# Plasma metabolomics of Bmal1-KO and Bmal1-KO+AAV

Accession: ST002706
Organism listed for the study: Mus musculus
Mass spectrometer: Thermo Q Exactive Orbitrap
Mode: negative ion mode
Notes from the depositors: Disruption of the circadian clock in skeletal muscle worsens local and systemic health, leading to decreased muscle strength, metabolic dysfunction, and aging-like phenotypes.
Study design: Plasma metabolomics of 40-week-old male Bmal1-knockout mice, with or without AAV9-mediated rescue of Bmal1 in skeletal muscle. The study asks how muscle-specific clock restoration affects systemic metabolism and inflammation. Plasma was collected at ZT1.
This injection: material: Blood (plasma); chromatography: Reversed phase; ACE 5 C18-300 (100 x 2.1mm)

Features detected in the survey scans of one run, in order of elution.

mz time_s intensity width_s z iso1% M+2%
253.062 610 1.4e5 3 1 13 -
227.129 610 1.0e5 3 1 14 -
199.097 611 2.4e5 3 - - -
301.111 611 1.0e5 3 - - -
332.116 611 1.0e5 2 1 11 -
155.107 611 3.6e5 3 - - -
199.008 611 2.2e5 2 - - -
469.126 611 1.4e5 1 - - -
199.133 611 1.1e5 2 - - -
277.024 611 7.2e5 2 1 8 -
215.009 611 1.7e5 2 - - -
271.007 611 1.5e5 2 - - -
373.128 611 1.2e5 2 - - -
373.075 611 1.1e5 1 - - -
512.144 611 1.2e5 2 - - -
75.008 612 1.4e5 122 - - -
92.006 612 1.1e5 13 - - -
87.008 612 3.2e5 122 - - -
255.159 612 1.7e5 3 - - -
747.265 612 1.1e5 1 - - -
422.175 612 3.3e5 2 1 16 -
365.097 612 2.4e5 3 - - -
228.160 612 1.4e5 3 - - -
886.334 613 7.4e5 2 1 48 14
107.049 613 7.0e5 3 - - -
600.204 613 2.3e5 2 1 43 -
318.092 613 1.7e5 2 - - -
205.793 613 1.1e5 2 - - -
316.095 613 4.1e5 3 - - -
350.111 613 1.5e5 4 - - -
880.317 613 1.3e5 1 - - -
90.027 613 1.0e5 52 - - -
599.200 613 6.1e5 2 - - -
213.112 613 3.3e5 3 - - -
564.253 613 2.5e5 2 - - -
263.038 613 1.2e5 2 - - -
364.162 613 1.2e5 3 - - -
326.124 614 1.6e5 3 - - -
376.106 614 1.2e5 3 - - -
209.052 614 1.8e5 3 - - -
364.080 614 1.8e5 4 - - -
410.076 614 2.8e5 4 - - -
206.352 614 2.5e5 1 - - -
651.214 614 1.2e5 4 1 26 -
280.606 614 1.2e5 2 - - -
338.076 614 2.5e5 5 1 23 -
205.734 614 1.9e5 2 - - -
416.093 615 5.2e5 5 1 18 3
201.149 615 4.7e5 3 1 13 -
347.243 615 1.3e5 2 - - -
301.062 615 5.2e5 2 1 17 -
229.144 615 4.9e5 3 1 12 -
304.081 615 2.7e5 2 - - -
340.074 615 1.0e5 5 - - -
277.023 615 4.1e5 5 1 10 -
253.063 615 2.5e5 3 1 9 -
171.102 615 1.8e5 4 - - -
225.112 615 1.3e5 3 - - -
199.008 615 1.1e5 4 - - -
337.156 616 1.8e5 2 1 16 11
290.143 616 1.5e5 3 1 15 -
241.105 616 4.2e5 3 1 12 -
226.027 616 2.8e5 6 1 9 -
268.116 616 2.0e5 3 1 11 -
233.121 619 1.4e5 3 1 13 -
211.134 619 7.2e5 3 1 12 -
353.033 619 3.2e5 3 1 17 4
198.113 620 2.1e5 3 1 12 -
305.160 620 1.4e5 3 1 15 -
253.050 620 6.0e5 3 1 17 2
257.139 620 1.1e5 3 1 16 -
277.111 621 3.2e5 3 1 14 4
213.113 622 2.3e5 4 1 12 2
255.160 622 1.1e5 3 1 14 -
275.005 623 1.1e5 3 1 10 9
239.092 624 3.2e5 4 1 14 -
186.980 624 1.5e5 5 1 12 34
361.202 624 1.1e5 3 1 27 -
329.160 624 1.1e5 3 1 17 -
383.170 625 1.4e5 3 1 22 -
187.097 626 1.1e5 4 1 11 -
227.090 627 1.8e5 3 1 12 -
251.095 628 2.4e5 3 1 12 4
198.113 628 1.4e5 3 1 11 -
203.129 630 1.6e5 3 1 13 -
169.087 630 1.1e5 4 1 12 -
251.128 631 2.9e5 7 1 16 -
326.106 631 2.5e5 3 1 17 5
138.019 631 1.5e5 6 1 7 -
319.115 631 1.2e5 8 1 18 -
185.118 631 3.4e5 3 1 11 -
225.113 632 1.4e5 5 1 16 -
403.269 632 1.3e5 3 1 22 -
186.056 632 2.7e5 3 1 13 -
255.160 633 1.1e5 3 1 16 -
299.005 633 1.0e5 3 1 15 9
187.134 633 1.8e5 3 1 11 -
200.129 634 7.2e5 3 1 11 -
222.113 635 1.7e5 3 1 12 -
257.175 635 1.1e5 3 1 15 -
367.139 636 2.5e5 3 1 21 -
201.113 636 1.5e5 8 1 12 -
309.101 637 7.0e5 4 1 14 4
339.977 637 2.8e5 3 1 16 13
263.059 637 2.8e5 4 1 12 4
244.155 637 1.9e5 3 1 16 -
271.155 637 1.3e5 5 - - -
149.060 638 1.2e5 3 1 9 -
217.048 638 1.0e5 3 - - -
237.110 638 1.9e5 3 1 12 -
145.050 638 1.6e5 4 1 7 -
158.978 640 4.0e5 81 - - -
180.973 640 3.3e5 51 - - -
222.113 640 6.2e5 3 1 13 -
498.289 640 1.5e5 7 1 31 10
201.149 641 1.7e5 5 1 11 -
246.153 642 1.0e5 3 1 15 -
329.233 642 4.8e5 3 1 20 3
287.222 642 1.6e5 3 1 23 -
297.131 642 1.1e5 3 1 17 -
331.158 642 1.2e5 3 1 19 7
389.197 643 1.5e5 3 1 28 4
151.040 643 1.0e5 5 - - -
171.102 643 2.9e5 4 1 11 -
369.155 643 1.0e5 3 1 20 -
224.129 643 3.4e5 4 1 14 -
310.163 644 1.2e5 3 1 16 -
202.051 645 4.9e5 3 1 12 -
157.012 645 3.6e5 50 1 5 -
256.059 645 1.7e5 3 1 15 -
324.046 645 1.3e5 3 1 17 -
188.071 645 1.1e5 3 1 15 -
173.118 646 7.0e5 4 1 10 -
181.087 646 1.4e5 4 1 14 -
377.181 646 1.3e5 3 1 19 -
168.030 646 1.1e5 7 1 8 -
453.285 647 2.9e5 3 1 27 5
185.118 647 2.8e5 4 1 11 -
287.222 647 1.2e5 3 1 16 -
216.066 647 1.1e5 3 1 17 -
183.102 648 3.0e5 3 1 13 -
227.129 648 2.9e5 12 1 13 -
345.155 648 1.6e5 3 1 16 -
498.289 648 3.3e5 3 1 29 8
222.113 649 2.2e5 3 1 15 -
242.943 649 1.4e5 80 - - -
263.128 649 1.2e5 3 1 16 -
375.184 649 2.4e5 4 1 21 -
225.149 650 3.2e5 3 1 15 -
225.074 650 1.3e5 5 1 9 -
381.183 650 6.7e5 3 1 24 33
459.199 650 1.8e5 3 1 26 5
435.238 650 1.7e5 3 1 27 -
209.118 650 1.3e5 4 1 13 -
267.087 650 2.9e5 3 1 16 -
113.989 650 1.1e5 81 - - -
224.129 651 3.3e5 3 1 13 -
169.087 651 1.3e5 6 1 14 -
271.155 651 1.1e5 6 1 18 -
335.124 652 3.0e5 3 1 20 4
244.043 653 2.3e5 3 1 15 5
227.128 655 3.8e5 3 1 14 -
330.137 655 3.6e5 3 1 17 4
453.285 655 1.3e5 3 1 27 -
328.122 656 6.8e5 3 1 16 4
246.116 656 4.3e5 3 1 13 5
198.059 656 2.3e5 3 1 10 5
290.101 657 2.4e5 3 1 14 -
346.170 658 2.0e5 3 1 23 6
345.155 658 3.1e5 3 - - -
209.081 658 1.8e5 3 1 12 -
228.160 658 1.1e5 3 1 13 -
102.956 658 1.5e5 79 - - -
431.207 659 1.5e5 3 1 26 5
369.155 659 2.1e5 3 1 18 3
165.055 659 1.6e5 3 1 11 -
261.113 659 1.4e5 3 1 17 -
215.128 659 1.2e5 4 1 14 -
169.123 660 1.1e5 3 1 13 -
226.144 661 4.6e5 3 1 12 -
775.679 661 1.1e5 3 1 19 -
229.144 663 6.7e5 3 1 11 1
316.947 663 1.5e5 49 - - -
214.144 663 1.2e5 3 1 12 -
129.976 663 1.1e5 47 - - -
369.154 665 2.1e5 2 1 16 -
271.155 665 1.1e5 6 1 20 -
342.153 665 2.0e5 3 1 21 -
359.189 665 1.5e5 4 1 24 -
315.117 665 3.3e5 3 - - -
434.101 665 1.7e5 4 - - -
157.064 665 1.7e5 3 - - -
366.114 666 7.1e5 4 1 16 4
453.285 666 6.5e5 3 1 28 5
461.286 666 3.8e5 2 1 24 5
288.098 666 3.4e5 3 1 13 33
360.097 666 1.9e5 3 1 16 -
326.127 666 1.4e5 3 1 21 22
407.279 666 1.3e5 2 1 31 -
314.100 666 1.2e5 3 - - -
